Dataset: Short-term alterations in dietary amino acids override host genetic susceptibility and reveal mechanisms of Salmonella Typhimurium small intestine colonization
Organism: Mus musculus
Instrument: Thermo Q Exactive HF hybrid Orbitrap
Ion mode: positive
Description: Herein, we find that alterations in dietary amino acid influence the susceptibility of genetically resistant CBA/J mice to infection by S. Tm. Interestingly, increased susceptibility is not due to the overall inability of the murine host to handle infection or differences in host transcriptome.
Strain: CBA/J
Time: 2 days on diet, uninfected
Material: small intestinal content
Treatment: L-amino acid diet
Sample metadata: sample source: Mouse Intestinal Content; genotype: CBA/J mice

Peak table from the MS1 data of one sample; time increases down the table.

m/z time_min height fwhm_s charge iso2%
317.1817 7.10 7.9e5 6 - -
685.4601 7.10 4.4e5 5 - -
411.2082 7.10 1.5e6 4 1 -
215.1027 7.10 4.7e5 4 1 -
435.2712 7.10 4.3e5 6 1 -
185.0921 7.11 3.1e6 2 - -
189.0870 7.11 1.4e6 2 1 -
167.0815 7.11 8.2e5 2 - -
387.2711 7.11 6.6e5 5 - -
232.1292 7.12 1.9e6 5 1 -
521.8056 7.12 9.7e5 5 2 -
633.3800 7.12 8.3e5 5 - -
254.1110 7.12 5.7e5 4 - -
246.1448 7.12 4.9e5 5 - -
323.1447 7.12 4.2e5 5 - -
204.1060 7.12 2.2e6 5 1 -
125.0709 7.13 8.3e5 2 - -
133.0801 7.13 2.7e6 2 - -
632.3763 7.13 2.4e6 5 - -
334.0928 7.13 1.6e6 13 - -
279.1549 7.13 5.2e5 7 - -
132.0656 7.13 4.9e5 4 - -
280.1475 7.13 4.6e5 3 - -
569.4019 7.13 3.9e5 5 - -
125.0709 7.14 7.9e5 2 - -
492.2385 7.14 6.7e5 4 - -
258.1449 7.14 4.1e5 7 - -
280.1293 7.14 5.0e5 4 - -
331.1973 7.14 3.8e5 8 - -
91.0587 7.15 1.6e6 2 - -
444.3178 7.15 4.3e5 5 1 -
556.1550 7.15 4.0e5 5 - -
294.1004 7.15 2.8e6 12 1 5
118.0861 7.15 9.1e5 16 - -
269.1244 7.15 7.5e5 4 1 -
402.2345 7.15 5.1e5 4 - -
350.1208 7.15 4.0e5 15 - -
644.3360 7.15 3.9e5 4 1 -
233.1132 7.16 7.4e5 6 - -
280.1479 7.16 5.0e5 2 - -
348.0528 7.16 7.0e5 4 - -
401.3121 7.17 1.4e6 5 1 -
314.1067 7.17 8.3e5 11 1 -
662.3981 7.17 8.1e5 4 1 8
118.0610 7.17 4.1e5 4 - -
431.1408 7.17 4.0e5 5 - -
342.1657 7.17 1.4e6 6 - -
465.2819 7.17 3.9e5 5 - -
189.1234 7.17 1.9e6 6 1 -
709.9396 7.17 7.0e5 5 2 -
311.1236 7.17 6.4e5 5 - -
247.1288 7.17 5.8e5 6 1 -
840.5185 7.17 4.1e5 4 1 -
851.7105 7.18 1.1e6 6 - -
342.1561 7.18 1.2e6 5 1 -
851.4600 7.18 1.0e6 5 2 -
851.2093 7.18 4.7e5 4 1 -
259.0053 7.19 1.3e6 5 1 10
179.0485 7.19 1.0e6 5 - -
678.4181 7.19 4.3e5 6 1 -
373.2807 7.20 1.4e6 5 1 -
280.1298 7.20 6.5e5 5 - -
430.3022 7.21 8.4e5 6 1 -
614.8517 7.21 4.1e5 4 2 -
303.1450 7.21 1.5e6 5 - -
641.4424 7.22 1.2e6 5 1 -
658.4243 7.22 8.1e5 5 - -
700.4600 7.23 5.0e5 5 - -
432.2451 7.23 4.5e5 6 1 -
318.1659 7.23 4.5e5 8 1 -
449.2240 7.24 7.8e5 5 1 -
269.1131 7.24 4.9e5 5 1 -
288.1550 7.24 4.2e5 13 - -
280.1481 7.24 6.5e5 5 - -
348.1763 7.25 5.7e5 6 1 -
304.1498 7.26 3.8e5 10 - -
472.3240 7.27 3.1e6 5 1 -
407.2650 7.27 8.3e5 8 1 -
173.0921 7.27 7.6e5 2 - -
203.1138 7.27 7.5e5 5 1 -
401.2869 7.28 2.5e6 6 1 -
470.3335 7.28 1.7e6 7 1 4
388.2188 7.28 3.8e5 7 - -
280.1300 7.28 9.0e5 6 - -
169.0972 7.28 3.9e5 9 - -
260.1604 7.29 1.1e6 5 1 -
563.3165 7.30 1.1e6 5 2 -
217.1183 7.31 1.3e6 6 - -
413.2028 7.31 7.9e5 5 - -
234.1336 7.31 6.0e5 15 - -
359.2650 7.32 1.8e6 5 1 -
581.2528 7.33 8.5e5 18 - -
129.1022 7.33 5.2e5 6 - -
507.3024 7.33 4.5e5 5 1 -
501.3394 7.33 4.8e5 4 1 -
355.1973 7.33 4.1e5 9 1 -
280.1481 7.34 7.3e5 6 - -
278.1325 7.34 4.0e5 3 - -
569.4019 7.34 3.8e5 6 - -
318.0948 7.34 3.8e5 24 - -
587.4124 7.35 1.5e6 5 1 7
102.1278 7.35 4.7e5 90 - -
161.0921 7.37 2.3e6 5 1 -
438.7503 7.38 1.2e6 5 1 -
132.0768 7.38 9.8e5 1 - -
102.0550 7.38 8.4e5 1 - -
347.1922 7.38 6.8e5 7 1 -
244.1179 7.39 9.5e5 25 - -
876.4931 7.39 8.2e5 5 1 15
280.1502 7.39 5.9e5 4 - -
439.2521 7.39 5.8e5 5 - -
340.1978 7.39 4.2e5 14 - -
409.1637 7.41 1.5e6 5 1 6
233.1132 7.41 9.0e5 6 1 -
444.3178 7.41 5.2e5 7 - -
618.3089 7.41 4.7e5 5 - -
737.3758 7.41 4.9e5 4 - -
216.1231 7.42 9.9e5 25 - -
977.5796 7.42 7.0e5 5 1 -
245.1132 7.42 2.8e6 2 - -
102.0550 7.42 2.8e6 6 - -
344.1338 7.42 1.4e6 28 1 -
70.0332 7.42 7.0e5 25 - -
234.1336 7.42 6.9e5 10 - -
277.1395 7.42 6.2e5 18 - -
331.1973 7.42 5.5e5 4 - -
74.0600 7.43 2.6e6 5 1 -
278.1141 7.43 8.4e5 5 - -
276.1556 7.43 4.3e5 7 - -
245.1132 7.44 3.2e6 3 1 -
966.0872 7.44 2.0e6 4 2 -
282.1426 7.44 1.3e6 26 - -
303.1660 7.44 3.8e5 9 - -
977.0782 7.44 6.7e5 5 1 -
279.1009 7.45 1.5e6 5 1 7
118.0861 7.45 8.9e5 28 - -
205.1184 7.45 8.8e5 5 - -
333.1766 7.45 5.5e5 14 - -
175.0714 7.45 3.9e5 6 - -
280.1482 7.45 5.9e5 2 - -
601.2112 7.45 6.0e5 4 - -
812.4234 7.46 5.3e5 4 2 -
148.0427 7.46 1.7e6 4 1 -
902.4639 7.46 3.8e5 3 2 -
322.0797 7.47 2.3e6 5 1 -
280.1316 7.47 9.9e5 6 1 -
887.0165 7.47 5.5e5 5 1 -
344.0617 7.47 4.4e5 5 - -
599.1958 7.47 3.8e5 5 - -
112.0504 7.48 1.7e6 4 1 -
249.6736 7.48 2.7e6 6 2 -
275.1238 7.48 5.1e5 5 1 -
887.5181 7.48 4.6e5 5 2 -
324.1764 7.49 4.2e5 23 - -
588.2987 7.49 4.1e5 6 1 -
373.2808 7.49 3.1e6 6 1 2
278.1163 7.49 1.0e6 4 - -
266.1599 7.49 6.0e5 7 - -
530.3298 7.49 5.1e5 5 - -
317.1818 7.49 4.0e5 5 - -
334.1608 7.50 3.9e5 8 - -
1033.5699 7.50 4.3e5 5 3 -
128.0706 7.51 3.9e5 37 - -
76.0395 7.52 3.6e6 5 1 -
521.2930 7.52 1.6e6 5 - -
280.1318 7.52 6.5e5 3 1 -
533.2388 7.52 5.3e5 5 - -
350.1015 7.53 3.9e5 4 1 -
242.1023 7.53 5.8e5 29 - -
310.1397 7.54 6.1e5 4 1 -
761.8987 7.54 4.5e5 5 2 -
503.2457 7.54 4.3e5 5 - -
579.2372 7.54 1.2e6 17 - -
189.0871 7.55 1.8e6 5 - -
171.0765 7.55 5.4e5 4 - -
246.1449 7.55 9.9e5 4 1 -
375.1874 7.55 4.5e5 7 - -
261.1162 7.55 2.4e6 30 1 -
278.1322 7.55 7.5e5 6 - -
693.9267 7.55 5.9e5 4 2 -
401.2870 7.56 1.2e6 5 - -
831.4934 7.56 7.5e5 4 1 11
460.3128 7.56 4.8e5 5 - -
531.3502 7.56 5.5e5 5 1 -
377.1917 7.57 2.6e6 5 1 -
450.2557 7.57 1.3e6 6 - -
189.1347 7.58 6.0e5 4 - -
232.1180 7.58 1.2e6 27 - -
311.1237 7.59 2.4e6 4 1 -
456.2339 7.59 4.4e5 5 - -
278.1325 7.60 8.3e5 4 - -
493.2868 7.61 8.3e5 6 1 -
416.2867 7.63 2.2e6 5 - -
218.1249 7.64 3.2e6 5 1 -
118.0862 7.64 7.9e5 6 - -
269.1608 7.65 1.8e6 6 - -
191.1027 7.65 1.3e6 5 1 -
417.2901 7.65 4.3e5 6 - -
431.2136 7.65 8.1e5 5 - -
458.3084 7.65 4.0e5 6 - -
